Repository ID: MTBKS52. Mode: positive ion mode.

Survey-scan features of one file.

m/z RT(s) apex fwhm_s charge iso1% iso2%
511.491 1024 2.7e1 6 - - -
466.434 1024 2.3e1 3 - - -
103.956 1024 2.2e1 12 - - -
525.519 1025 4.9e1 4 - - -
625.627 1025 4.9e1 3 - - -
679.669 1025 4.7e1 7 - - -
611.624 1025 4.3e1 5 - - -
689.668 1025 3.8e1 5 - - -
653.670 1025 3.7e1 4 - - -
243.941 1025 2.2e1 8 - - -
721.730 1025 1.9e1 6 - - -
575.525 1025 5.4e1 9 - - -
643.584 1025 5.3e1 4 - - -
641.578 1025 4.6e1 11 - - -
598.612 1025 4.4e1 3 - - -
669.594 1025 3.4e1 5 - - -
722.758 1025 3.0e1 5 - - -
959.556 1025 2.5e1 8 - - -
945.813 1025 1.8e1 5 - - -
642.593 1026 6.3e1 4 - - -
498.497 1026 5.0e1 14 - - -
615.550 1026 4.8e1 7 - - -
712.656 1026 4.4e1 3 - - -
705.669 1026 4.1e1 9 - - -
542.556 1026 3.8e1 7 - - -
129.985 1026 3.4e1 6 - - -
584.499 1026 3.3e1 4 - - -
575.393 1026 2.6e1 10 - - -
760.749 1026 2.6e1 7 - - -
841.774 1026 2.3e1 11 - - -
528.429 1026 1.7e1 5 - - -
686.640 1026 6.5e1 5 - - -
508.477 1026 5.5e1 7 - - -
673.628 1026 4.8e1 7 - - -
732.718 1026 3.8e1 5 - - -
521.476 1026 3.6e1 6 - - -
717.693 1026 2.7e1 4 - - -
472.469 1026 1.6e1 4 - - -
577.540 1027 6.6e1 15 - - -
512.508 1027 6.5e1 16 - - -
523.495 1027 5.4e1 8 - - -
612.558 1027 5.3e1 4 - - -
587.525 1027 4.6e1 12 - - -
703.681 1027 3.0e1 3 - - -
906.815 1027 2.8e1 8 - - -
401.928 1027 2.8e1 5 - - -
505.448 1027 2.7e1 7 - - -
589.537 1027 6.3e1 8 - - -
551.526 1027 6.2e1 3 - - -
406.330 1027 5.4e1 5 - - -
661.646 1027 5.3e1 3 - - -
504.446 1027 3.0e1 7 - - -
1006.726 1027 2.3e1 5 - - -
619.426 1027 2.0e1 5 - - -
684.633 1028 5.8e1 5 - - -
537.507 1028 5.5e1 12 - - -
728.694 1028 4.9e1 8 - - -
627.551 1028 4.5e1 4 - - -
469.922 1028 4.3e1 5 - - -
506.459 1028 3.9e1 9 - - -
792.578 1028 3.6e1 4 1 50 -
738.674 1028 2.4e1 5 - - -
103.954 1028 2.3e1 4 - - -
786.774 1028 2.1e1 3 - - -
809.818 1028 2.1e1 5 - - -
776.701 1028 1.3e1 6 - - -
563.523 1028 6.2e1 9 - - -
553.543 1028 6.0e1 17 - - -
659.622 1028 5.5e1 5 - - -
539.528 1028 5.4e1 12 - - -
657.601 1028 4.5e1 10 - - -
518.456 1028 4.3e1 5 - - -
559.485 1028 3.9e1 6 - - -
494.463 1028 3.6e1 15 - - -
341.268 1028 2.6e1 4 - - -
530.835 1028 2.4e1 5 - - -
471.331 1028 2.2e1 5 - - -
565.539 1029 6.6e1 6 - - -
631.586 1029 6.5e1 7 - - -
498.896 1029 6.1e1 5 - - -
532.470 1029 5.1e1 5 - - -
734.749 1029 5.1e1 6 - - -
549.508 1029 5.1e1 11 - - -
498.491 1029 4.3e1 5 - - -
639.654 1029 3.9e1 5 - - -
394.301 1029 1.7e1 3 - - -
294.938 1029 1.7e1 9 - - -
680.689 1029 6.4e1 7 - - -
510.501 1029 6.3e1 4 - - -
613.520 1029 3.9e1 4 - - -
482.457 1029 3.9e1 5 - - -
487.360 1029 3.9e1 9 - - -
414.261 1029 2.7e1 4 - - -
721.714 1029 2.5e1 6 - - -
699.652 1029 2.2e1 4 - - -
486.493 1029 2.2e1 8 - - -
490.430 1029 1.9e1 3 - - -
716.679 1030 4.8e1 3 - - -
535.485 1030 4.6e1 5 - - -
734.771 1030 4.7e1 10 - - -
770.846 1030 4.4e1 7 - - -
730.711 1030 4.2e1 6 - - -
496.480 1030 4.1e1 4 - - -
528.545 1030 3.7e1 9 - - -
544.477 1030 3.6e1 7 - - -
769.720 1030 1.6e1 6 - - -
614.543 1031 6.2e1 9 - - -
586.521 1031 6.2e1 5 - - -
615.550 1031 5.5e1 4 - - -
553.553 1031 5.3e1 4 - - -
720.703 1031 3.9e1 5 - - -
707.706 1031 2.8e1 4 - - -
186.146 1031 2.0e1 6 - - -
102.128 1031 1.0e1 5 - - -
583.589 1031 5.8e1 12 - - -
651.654 1031 5.7e1 4 - - -
643.582 1031 5.2e1 4 - - -
511.485 1031 3.4e1 6 - - -
508.477 1032 5.7e1 4 - - -
547.482 1032 4.3e1 2 - - -
802.770 1032 4.2e1 12 - - -
687.649 1032 4.0e1 5 - - -
441.294 1032 3.8e1 5 - - -
719.702 1032 3.3e1 4 - - -
906.823 1032 3.0e1 7 - - -
746.727 1032 3.0e1 4 - - -
341.261 1032 2.6e1 5 - - -
478.436 1032 2.2e1 4 - - -
530.824 1032 2.1e1 6 - - -
197.973 1032 1.5e1 9 - - -
661.625 1033 6.6e1 5 - - -
534.496 1033 6.5e1 23 - - -
702.860 1033 5.7e1 12 - - -
546.492 1033 5.6e1 9 - - -
572.508 1033 5.1e1 6 - - -
520.480 1033 5.1e1 17 - - -
587.518 1033 4.2e1 5 - - -
129.988 1033 3.2e1 12 - - -
711.633 1033 2.5e1 3 - - -
772.756 1033 2.1e1 5 - - -
665.681 1033 5.2e1 4 - - -
525.499 1033 4.4e1 6 - - -
484.478 1033 3.4e1 6 - - -
653.665 1033 3.2e1 3 - - -
521.483 1033 2.9e1 7 - - -
491.430 1033 2.6e1 3 - - -
357.259 1033 2.0e1 8 - - -
481.441 1033 1.8e1 5 - - -
457.317 1033 1.6e1 5 - - -
577.543 1034 5.7e1 3 - - -
634.870 1034 5.1e1 3 - - -
525.514 1034 4.6e1 5 - - -
447.897 1034 2.7e1 3 - - -
685.662 1034 2.3e1 3 - - -
515.407 1034 2.2e1 3 - - -
617.573 1034 6.4e1 10 - - -
560.512 1034 6.0e1 4 - - -
570.563 1034 5.1e1 5 - - -
338.337 1034 5.1e1 9 - - -
714.671 1034 4.9e1 12 - - -
575.400 1034 4.3e1 11 - - -
492.448 1034 3.4e1 9 - - -
513.512 1034 2.7e1 7 - - -
495.465 1034 2.0e1 2 - - -
742.723 1034 1.9e1 8 - - -
498.898 1035 6.4e1 7 - - -
535.494 1035 4.6e1 5 - - -
441.302 1035 3.7e1 4 - - -
511.500 1035 3.2e1 6 - - -
557.467 1035 2.9e1 5 - - -
741.881 1035 2.4e1 5 - - -
841.797 1035 2.0e1 6 - - -
637.628 1035 6.6e1 4 - - -
645.588 1035 5.4e1 3 - - -
777.518 1035 4.9e1 7 - - -
722.516 1035 3.4e1 4 - - -
186.142 1035 1.9e1 4 - - -
753.412 1036 6.2e1 7 - - -
702.668 1036 5.6e1 5 - - -
487.364 1036 5.0e1 9 - - -
555.567 1036 4.9e1 8 - - -
469.925 1036 4.1e1 12 - - -
753.433 1036 6.7e1 5 - - -
747.517 1036 6.5e1 3 - - -
702.853 1036 5.7e1 8 - - -
702.683 1036 5.6e1 8 - - -
547.495 1036 4.7e1 5 - - -
778.532 1036 4.1e1 4 - - -
639.643 1036 3.9e1 4 - - -
713.648 1036 3.0e1 7 - - -
401.938 1036 2.8e1 9 - - -
591.547 1037 6.6e1 4 - - -
1348.857 1037 6.3e1 4 - - -
508.470 1037 5.1e1 6 - - -
627.540 1037 3.9e1 4 - - -
706.475 1037 3.4e1 4 - - -
504.438 1037 2.8e1 4 - - -
466.428 1037 2.8e1 18 - - -
476.425 1037 2.0e1 5 - - -
341.266 1037 1.9e1 7 - - -
